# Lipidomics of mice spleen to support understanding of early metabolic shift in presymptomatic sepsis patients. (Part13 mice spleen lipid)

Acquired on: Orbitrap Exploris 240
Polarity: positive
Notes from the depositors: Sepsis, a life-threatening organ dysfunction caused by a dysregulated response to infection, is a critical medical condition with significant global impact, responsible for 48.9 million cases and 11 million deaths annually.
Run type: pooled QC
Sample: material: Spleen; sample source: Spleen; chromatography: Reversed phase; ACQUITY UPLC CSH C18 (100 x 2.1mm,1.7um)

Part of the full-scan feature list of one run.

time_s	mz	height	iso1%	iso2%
825	1352.206	1.5e6	-	-
825	1296.143	1.0e6	127	-
825	950.323	9.9e5	83	-
825	1324.173	5.5e5	127	-
825	716.643	4.6e5	-	-
825	744.671	3.2e5	45	-
825	688.584	3.0e5	-	-
825	908.278	3.0e5	85	64
825	706.497	2.6e5	-	-
825	730.655	2.6e5	-	-
826	866.664	9.5e5	59	-
826	929.223	4.2e5	-	-
826	653.571	4.2e5	-	-
826	930.218	4.2e5	-	-
826	220.935	1.9e5	-	-
826	688.612	1.1e6	41	-
826	968.317	1.0e6	-	-
826	666.604	7.4e5	-	-
826	680.619	6.3e5	-	-
826	889.233	6.1e5	85	70
826	945.200	4.9e5	85	86
826	931.222	4.4e5	60	26
826	603.535	3.7e5	-	-
826	339.289	3.4e5	-	-
826	1447.159	3.3e5	120	89
826	601.517	3.0e5	44	-
826	970.316	2.8e5	-	-
826	621.547	2.5e5	-	-
826	694.632	2.2e5	-	-
826	549.507	2.1e5	-	-
826	552.571	2.1e5	-	-
826	1446.158	2.0e5	-	-
826	579.534	1.9e5	-	-
826	818.194	1.8e5	-	-
826	829.653	1.8e5	-	-
826	622.548	1.8e5	-	-
827	1242.176	6.7e5	-	-
827	1133.276	4.0e5	-	-
827	764.640	2.7e5	75	-
827	725.397	1.9e5	-	-
827	711.517	1.8e5	-	-
828	746.326	4.6e5	-	-
828	769.596	1.8e5	64	-
828	1058.256	7.5e5	104	106
828	848.719	3.1e5	76	-
828	1115.315	3.1e5	-	-
828	1114.315	2.7e5	-	-
828	758.606	2.2e5	-	-
828	627.532	1.9e5	-	-
829	790.657	2.7e5	70	-
829	918.695	1.8e5	-	-
830	620.598	1.9e6	44	-
830	576.572	1.5e6	41	10
830	868.680	1.3e6	57	18
830	667.672	1.3e6	44	-
830	642.580	1.1e6	48	19
830	774.601	6.9e5	43	-
830	693.687	6.0e5	56	-
830	602.588	5.8e5	52	-
830	795.611	3.8e5	37	-
830	632.537	3.3e5	-	-
830	796.579	2.0e5	-	-
830	1086.160	1.2e6	95	105
830	723.532	9.9e5	-	-
830	1142.221	4.8e5	100	-
830	853.689	2.5e5	-	-
830	846.718	1.9e5	-	-
831	848.638	1.8e6	53	28
831	1264.206	1.5e6	112	93
831	792.671	1.3e6	54	20
831	1131.351	1.1e6	-	-
831	1205.240	8.4e5	97	54
831	1278.221	7.4e5	122	-
831	869.755	7.0e5	60	-
831	1204.240	6.7e5	-	-
831	855.740	6.2e5	60	-
831	883.771	5.7e5	63	-
831	1218.254	5.0e5	100	-
831	800.617	3.7e5	74	-
831	1103.317	3.6e5	102	-
831	900.651	3.5e5	60	-
831	894.635	3.0e5	-	-
831	1243.169	2.9e5	-	-
831	756.635	2.7e5	48	-
831	1257.104	2.5e5	124	-
831	1203.226	2.2e5	-	-
832	837.681	4.8e5	77	-
832	667.606	3.4e5	-	-
832	706.635	2.2e5	-	-
832	611.628	1.8e5	-	-
832	969.736	1.7e5	-	-
832	722.528	1.8e6	-	-
832	669.544	1.3e6	44	-
832	789.684	1.3e6	45	-
832	685.517	6.5e5	42	-
832	822.624	5.7e5	49	-
832	766.655	4.6e5	56	-
832	950.802	4.1e5	45	-
832	628.552	3.6e5	51	-
832	681.622	2.9e5	-	-
832	1339.883	2.8e5	81	-
832	692.619	2.7e5	-	-
832	843.740	2.6e5	-	-
832	1269.263	2.4e5	-	-
832	922.771	2.3e5	78	-
832	1287.271	2.3e5	-	-
832	955.758	2.2e5	86	-
832	616.463	1.9e5	58	-
832	628.380	1.8e5	-	-
833	1082.255	1.1e6	97	90
833	1054.222	3.7e5	80	84
833	1444.381	3.2e5	140	-
833	1068.239	3.0e5	96	69
833	740.555	2.0e5	-	-
833	927.726	1.7e5	-	-
833	698.255	1.4e6	67	46
833	704.667	3.3e5	-	-
833	452.395	1.7e5	-	-
834	705.689	1.4e6	53	-
834	808.619	6.6e5	53	-
834	1314.200	5.8e5	88	-
835	642.580	1.1e6	45	-
835	693.687	8.0e5	-	-
835	824.617	4.4e5	-	-
835	239.149	2.4e5	-	-
835	620.598	1.6e6	49	-
835	764.574	1.1e6	48	-
835	827.700	7.9e5	63	-
835	512.415	5.4e5	-	-
835	1446.256	3.8e5	-	-
835	624.237	3.7e5	-	-
835	566.569	3.5e5	-	-
835	572.437	2.4e5	-	-
836	1261.372	1.8e6	-	-
836	1221.161	1.6e6	-	-
836	1241.273	1.4e6	101	-
836	1187.306	1.3e6	-	-
836	1312.195	1.1e6	43	-
836	1247.357	1.1e6	-	-
836	359.029	8.9e5	-	-
836	355.070	8.6e5	-	-
836	299.062	7.2e5	-	-
836	1224.527	7.0e5	-	-
836	1186.310	5.8e5	-	-
836	1369.260	5.4e5	72	-
836	1104.317	4.8e5	-	-
836	526.431	4.6e5	-	-
836	227.450	4.6e5	-	-
836	1116.325	4.6e5	-	-
836	305.591	4.2e5	-	-
836	639.660	4.1e5	-	-
836	305.341	3.7e5	-	-
836	1235.358	3.4e5	-	-
836	528.411	2.9e5	-	-
836	685.204	2.9e5	-	-
836	1284.276	2.7e5	-	-
836	305.841	2.6e5	-	-
836	1343.333	2.6e5	-	-
836	1280.315	2.2e5	-	-
837	1221.532	1.5e6	-	-
837	1117.242	1.4e6	83	80
837	203.086	1.2e6	-	-
837	1116.243	1.1e6	-	-
837	1172.305	1.0e6	98	95
837	1176.296	8.4e5	70	59
837	1164.283	6.5e5	59	-
837	686.440	6.0e5	-	-
837	1310.196	4.4e5	90	-
837	1368.260	3.9e5	-	-
837	496.421	2.5e5	-	-
837	295.957	2.5e5	-	-
837	803.589	2.4e5	-	-
837	1134.253	1.8e6	92	102
837	823.667	7.1e5	77	-
837	701.409	5.8e5	-	-
837	1163.287	4.8e5	-	-
837	751.561	4.6e5	-	-
837	371.101	4.1e5	-	-
837	1162.282	3.9e5	-	-
837	228.105	3.4e5	-	-
837	223.064	2.9e5	-	-
837	625.237	2.8e5	-	-
837	470.369	1.8e5	-	-
838	1328.226	1.9e6	76	52
838	664.457	1.7e6	-	-
838	1286.272	2.3e5	-	-
839	1068.365	1.2e6	97	96
839	818.225	1.2e6	77	69
839	833.605	1.1e6	57	-
839	849.579	6.4e5	-	-
839	1084.374	5.3e5	73	-
839	870.698	5.2e5	-	-
839	982.297	4.9e5	53	56
839	998.288	4.6e5	73	-
839	1265.208	3.8e5	-	-
839	936.306	3.4e5	94	-
839	1279.224	3.2e5	-	-
839	758.222	2.5e5	-	-
839	459.361	1.8e5	-	-
839	1113.340	1.0e6	97	57
839	1112.339	8.6e5	-	-
839	1082.369	7.7e5	-	-
839	884.713	7.5e5	47	-
839	1386.193	7.2e5	119	-
839	1390.191	5.8e5	62	28
839	856.682	5.4e5	76	-
839	1081.362	5.2e5	-	-
839	682.486	2.4e5	-	-
840	1322.323	4.0e5	-	-
840	669.544	4.0e5	51	-
840	665.592	3.2e5	-	-
840	685.517	2.7e5	-	-
840	1285.274	2.5e5	-	-
840	514.395	2.0e5	-	-
841	860.326	1.9e6	85	65
841	803.671	5.2e5	29	-
841	808.623	4.6e5	53	-
841	776.653	1.1e6	52	14
841	1067.645	4.1e5	95	37
841	724.535	2.5e5	-	-
841	620.575	2.0e5	-	-
842	1204.240	1.3e6	109	106
842	1140.734	1.0e6	83	39
842	1218.254	1.0e6	94	103
842	1102.318	5.7e5	105	-
842	1080.240	4.0e5	100	77
842	1217.236	2.2e5	-	-
842	1079.237	2.1e5	-	-
842	1197.141	2.0e5	104	-
842	622.614	2.0e5	-	-
843	1130.349	1.9e6	102	94
843	666.687	1.2e6	56	14
843	1104.318	6.8e5	57	32
843	1117.331	3.9e5	104	60
843	1095.217	3.5e5	77	79
843	1203.225	3.1e5	-	-
843	1199.138	2.5e5	76	60
843	1202.224	2.2e5	-	-
843	596.599	2.0e5	-	-
843	1136.344	1.9e5	-	-
843	1136.803	1.8e5	-	-
843	772.637	1.7e5	-	-
843	593.598	1.4e6	41	8
843	685.436	1.1e6	-	-
843	828.685	4.2e5	53	-
843	812.697	3.6e5	-	-
843	615.580	2.8e5	-	-
843	654.567	2.7e5	-	-
843	834.679	2.6e5	36	-
843	652.672	2.5e5	-	-
843	668.620	1.9e5	-	-
844	966.225	3.6e5	93	97
844	655.569	2.5e5	-	-
845	878.700	6.1e5	57	-
845	672.594	4.3e5	55	-
845	693.522	2.7e5	-	-
845	694.525	1.9e5	-	-
845	459.383	1.8e5	-	-
845	677.548	5.0e5	45	-
845	760.666	2.2e5	-	-
846	653.548	6.9e5	-	-
846	884.713	6.5e5	48	28
846	648.593	4.7e5	46	-
846	833.605	4.5e5	52	-
846	631.565	2.9e5	-	-
846	669.522	2.8e5	53	-
846	810.638	2.6e5	-	-
846	666.640	2.3e5	-	-
847	634.614	1.0e6	43	-
847	1144.273	9.2e5	110	101
847	1158.285	6.8e5	97	103
847	656.596	6.5e5	42	-
847	758.605	4.2e5	37	-
847	670.611	4.0e5	49	-
847	707.703	3.4e5	61	-
847	793.614	3.0e5	46	-
847	616.604	2.9e5	-	-
847	811.626	2.2e5	-	-
847	1157.270	2.0e5	-	-
847	1165.283	1.8e5	-	-
847	1326.229	1.3e6	125	-
847	1207.300	9.1e5	114	81
847	648.629	7.8e5	49	-
847	1206.301	6.9e5	-	-
847	1190.314	5.6e5	119	-
847	1331.226	5.2e5	-	-
847	1263.358	4.1e5	93	81
847	852.685	4.1e5	58	-
847	674.608	3.6e5	50	-
847	679.563	3.0e5	-	-
847	1252.227	2.5e5	67	-
847	760.463	2.4e5	-	-
847	590.588	2.3e5	-	-
847	856.677	2.0e5	69	-
847	1195.315	1.9e5	-	-
847	1137.172	1.9e5	103	-
847	278.893	1.9e5	-	-
847	681.687	1.8e5	-	-
848	608.598	5.3e5	38	-
848	630.581	3.6e5	-	-
848	1262.356	3.1e5	-	-
848	1038.343	2.1e5	102	-
848	1052.373	1.8e5	-	-
849	740.640	3.1e5	64	-
849	918.696	3.1e5	58	-
849	1024.340	2.6e5	102	87
849	780.671	2.5e5	-	-
849	836.639	2.5e5	53	-
849	685.538	7.9e5	42	-
849	1204.238	7.6e5	-	-
849	690.603	6.6e5	58	-
849	722.630	3.7e5	-	-
849	708.614	3.6e5	-	-
849	854.699	3.0e5	85	-
849	711.531	2.7e5	-	-
849	1202.225	1.8e5	-	-
849	1478.244	1.8e5	-	-
850	680.583	1.5e6	43	8
850	1206.233	6.8e5	-	-
850	1224.303	6.0e5	111	-
850	1323.323	5.2e5	111	86
850	736.642	5.1e5	65	-
850	695.561	5.1e5	-	-
850	701.512	4.4e5	-	-
850	891.302	2.3e5	-	-
850	770.258	2.3e5	65	-
850	1272.258	2.1e5	-	-
850	830.707	1.9e5	-	-
851	1282.368	6.0e5	69	42
851	889.304	5.1e5	-	-
851	844.679	1.6e6	50	-
851	974.750	6.0e5	-	-
851	766.656	4.2e5	52	-
851	841.715	4.1e5	62	-
852	816.300	1.2e6	-	-
852	817.302	1.2e6	-	-
852	1384.289	1.1e6	71	-
852	818.301	1.0e6	-	-
852	750.559	9.8e5	-	-
852	706.598	7.9e5	61	-
852	1067.643	7.6e5	89	-
852	610.625	5.4e5	-	-
852	1084.670	4.9e5	-	-
852	1387.288	3.7e5	-	-
852	760.621	3.5e5	-	-
852	772.616	3.4e5	-	-
852	239.149	2.6e5	-	-
852	771.612	2.6e5	-	-
852	727.528	2.4e5	-	-
852	711.519	2.2e5	-	-
852	520.333	1.9e5	-	-
853	1140.733	1.6e6	80	35
853	1296.566	1.2e6	73	-
853	1294.565	1.0e6	-	-
853	1294.164	8.6e5	111	-
853	818.663	7.7e5	48	-
853	1321.379	7.4e5	-	-
853	721.595	6.0e5	-	-
853	758.258	5.9e5	-	-
853	656.594	5.5e5	-	-
853	759.260	4.7e5	56	-
853	508.545	4.1e5	-	-
853	702.413	4.1e5	-	-
853	359.029	3.9e5	-	-
853	227.450	3.5e5	-	-
853	804.489	3.3e5	-	-
853	445.120	3.1e5	-	-
853	600.469	3.0e5	-	-
853	484.384	2.6e5	-	-
853	781.584	2.4e5	-	-
853	716.437	2.4e5	-	-
853	686.202	2.3e5	-	-
853	690.502	2.2e5	-	-
853	700.427	1.9e5	-	-
853	354.285	1.7e5	-	-
853	1335.392	1.7e6	-	-
853	1296.162	1.3e6	-	-
853	1315.293	1.3e6	89	109
853	1296.202	9.9e5	-	-
853	203.086	9.8e5	-	-
853	634.614	9.1e5	-	-
853	1280.362	6.1e5	88	-
853	537.535	4.2e5	-	-
853	299.062	4.2e5	-	-
853	736.500	3.3e5	-	-
853	614.484	3.3e5	-	-
853	268.978	2.8e5	-	-
853	701.192	2.7e5	-	-
853	355.070	2.5e5	-	-
853	297.082	2.3e5	-	-
853	626.235	1.8e5	-	-
854	792.672	4.5e5	48	-
854	482.405	4.0e5	-	-
854	604.536	3.5e5	-	-
854	797.627	2.7e5	-	-
854	533.280	2.0e5	-	-
854	1200.072	9.3e5	87	-
854	870.694	8.0e5	53	-
854	603.533	5.5e5	-	-
854	905.668	4.3e5	70	-
